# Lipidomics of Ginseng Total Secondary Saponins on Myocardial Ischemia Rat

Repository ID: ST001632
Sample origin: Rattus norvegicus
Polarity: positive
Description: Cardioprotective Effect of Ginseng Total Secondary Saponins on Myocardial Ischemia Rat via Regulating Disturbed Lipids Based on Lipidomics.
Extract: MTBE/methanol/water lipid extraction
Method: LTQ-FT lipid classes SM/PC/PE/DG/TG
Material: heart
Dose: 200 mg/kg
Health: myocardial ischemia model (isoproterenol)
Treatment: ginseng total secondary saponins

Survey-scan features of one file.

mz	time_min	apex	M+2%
858.753	15.06	3.8e4	-
783.572	15.06	2.2e4	-
884.770	15.06	1.9e4	-
898.775	15.07	5.6e4	-
814.577	15.07	2.4e4	-
974.818	15.07	1.7e4	-
806.569	15.07	1.3e4	-
917.699	15.09	2.1e4	-
927.740	15.12	1.7e4	-
701.493	15.15	2.1e4	-
806.722	15.16	1.4e4	-
943.716	15.18	1.9e4	-
922.785	15.19	2.2e5	-
820.738	15.24	3.3e5	17
948.801	15.24	9.0e4	-
846.754	15.25	7.8e5	16
794.723	15.25	6.5e4	-
894.703	15.25	4.6e4	-
851.710	15.25	4.1e4	-
872.769	15.27	1.4e6	16
877.725	15.27	7.1e4	-
868.686	15.27	1.7e4	-
436.384	15.28	2.9e4	-
846.720	15.28	1.8e4	-
898.785	15.30	9.6e5	21
893.698	15.30	7.5e4	-
867.683	15.31	3.0e4	-
782.569	15.33	1.8e4	-
919.715	15.34	5.1e4	-
903.740	15.34	4.7e4	-
906.259	15.45	2.5e4	49
950.817	15.47	7.3e4	25
811.603	15.47	1.6e4	-
782.722	15.48	1.9e4	-
701.493	15.48	1.8e4	-
758.568	15.48	1.1e4	-
834.754	15.50	5.5e4	-
808.738	15.50	1.9e4	-
810.626	15.51	1.2e4	-
860.769	15.53	7.1e4	-
886.785	15.53	5.1e4	-
814.577	15.53	2.9e4	-
924.801	15.54	1.6e5	17
929.756	15.54	2.0e4	-
945.730	15.54	1.8e4	-
924.758	15.59	1.0e4	-
812.655	15.68	9.5e3	-
950.817	15.70	5.3e4	-
869.699	15.70	4.8e4	-
853.725	15.74	6.3e4	-
896.717	15.74	4.4e4	-
851.778	15.74	3.8e4	-
880.744	15.76	5.9e4	-
796.738	15.76	4.9e4	-
824.761	15.76	3.7e4	-
848.769	15.80	1.3e6	17
822.754	15.80	3.1e5	-
854.728	15.80	5.7e4	-
437.392	15.80	5.7e4	-
809.623	15.80	4.8e4	-
870.703	15.80	3.6e4	-
874.785	15.82	2.2e6	20
900.800	15.82	1.2e6	20
679.511	15.82	1.1e5	-
895.714	15.82	7.2e4	-
793.599	15.82	5.8e4	-
906.759	15.82	4.3e4	-
450.400	15.82	3.4e4	-
879.740	15.83	8.5e4	-
921.730	15.83	4.7e4	-
905.756	15.86	6.9e4	-
901.737	15.86	1.6e4	-
926.816	15.97	8.9e4	-
952.832	15.97	4.6e4	-
862.785	16.06	8.1e4	-
836.770	16.06	3.4e4	-
810.755	16.06	1.7e4	-
915.821	16.06	1.2e4	-
872.770	16.06	1.1e4	-
812.654	16.06	9.6e3	-
888.801	16.08	7.7e4	14
928.822	16.11	2.1e4	-
782.569	16.11	1.5e4	-
403.232	16.11	1.5e4	-
931.772	16.13	1.5e4	-
947.746	16.13	1.4e4	-
815.581	16.16	1.5e4	-
810.624	16.16	1.2e4	-
701.493	16.17	2.0e4	-
810.600	16.22	1.9e4	-
980.278	16.31	3.4e4	-
856.743	16.37	3.0e4	-
824.769	16.39	1.6e5	14
928.832	16.39	5.6e4	-
871.715	16.39	4.0e4	-
850.785	16.40	8.6e5	16
438.400	16.40	3.2e4	-
876.800	16.42	1.6e6	16
902.816	16.42	9.6e5	20
881.756	16.42	1.1e5	-
923.745	16.42	4.5e4	-
897.730	16.43	6.9e4	-
855.740	16.43	5.9e4	-
907.772	16.43	5.3e4	-
451.408	16.43	2.0e4	-
809.622	16.45	4.2e4	-
680.515	16.48	4.1e4	-
403.233	16.62	1.5e4	-
874.785	16.62	1.3e4	-
864.801	16.69	3.5e4	-
890.816	16.71	5.2e4	19
916.832	16.71	2.0e4	-
838.785	16.72	1.2e4	-
810.599	16.85	2.0e4	-
425.214	16.85	1.3e4	-
878.816	17.01	6.3e5	-
852.801	17.01	1.9e5	-
930.848	17.01	8.0e4	13
885.778	17.01	1.3e4	-
879.783	17.01	1.2e4	-
904.832	17.02	5.0e5	21
899.745	17.02	5.4e4	-
927.661	17.04	1.6e4	-
878.860	17.04	9.7e3	-
880.823	17.05	1.2e5	-
925.761	17.05	5.7e4	-
815.580	17.05	2.6e4	-
857.756	17.05	1.9e4	-
439.408	17.05	1.7e4	-
904.766	17.05	1.2e4	-
905.796	17.05	1.1e4	-
452.416	17.05	1.0e4	-
907.840	17.08	2.1e4	-
792.595	17.10	9.8e4	-
883.772	17.10	6.4e4	-
814.577	17.10	6.1e4	-
909.787	17.10	4.7e4	-
926.765	17.10	3.2e4	-
904.793	17.10	2.3e4	-
878.780	17.10	2.1e4	-
810.626	17.10	1.4e4	-
905.678	17.10	1.2e4	-
696.537	17.10	1.1e4	-
876.801	17.19	1.3e4	-
782.569	17.22	9.6e3	-
892.832	17.38	2.1e4	-
918.848	17.38	1.5e4	-
928.664	17.38	1.2e4	-
1054.297	17.39	1.0e4	-
403.232	17.63	1.1e4	-
958.879	17.72	1.2e4	-
906.848	17.74	1.2e5	20
880.832	17.74	7.0e4	19
932.863	17.74	3.3e4	-
928.780	17.74	1.6e4	-
885.787	17.76	1.4e4	-
927.777	17.79	1.8e4	-
425.214	18.15	1.4e4	-
441.188	18.31	9.8e3	-
934.878	18.52	1.1e4	-
908.864	18.53	1.2e4	-
960.895	18.56	1.2e4	-
413.266	18.88	1.1e4	-
701.493	19.04	4.4e4	-
441.188	19.09	1.3e4	-
425.214	19.28	1.7e4	-
403.233	19.49	1.5e4	-
702.496	19.66	1.3e4	-
441.188	19.79	1.3e4	-
403.232	20.01	1.4e4	-
429.240	20.11	1.1e4	-
425.214	20.41	2.4e4	-
413.266	20.41	9.5e3	-
413.266	20.94	1.1e4	-
429.240	21.65	1.2e4	-
425.214	22.05	1.9e4	-
413.266	22.07	1.2e4	-
441.188	22.36	1.5e4	-
429.240	22.60	1.1e4	-
403.233	22.85	1.5e4	-
429.240	23.23	1.0e4	-
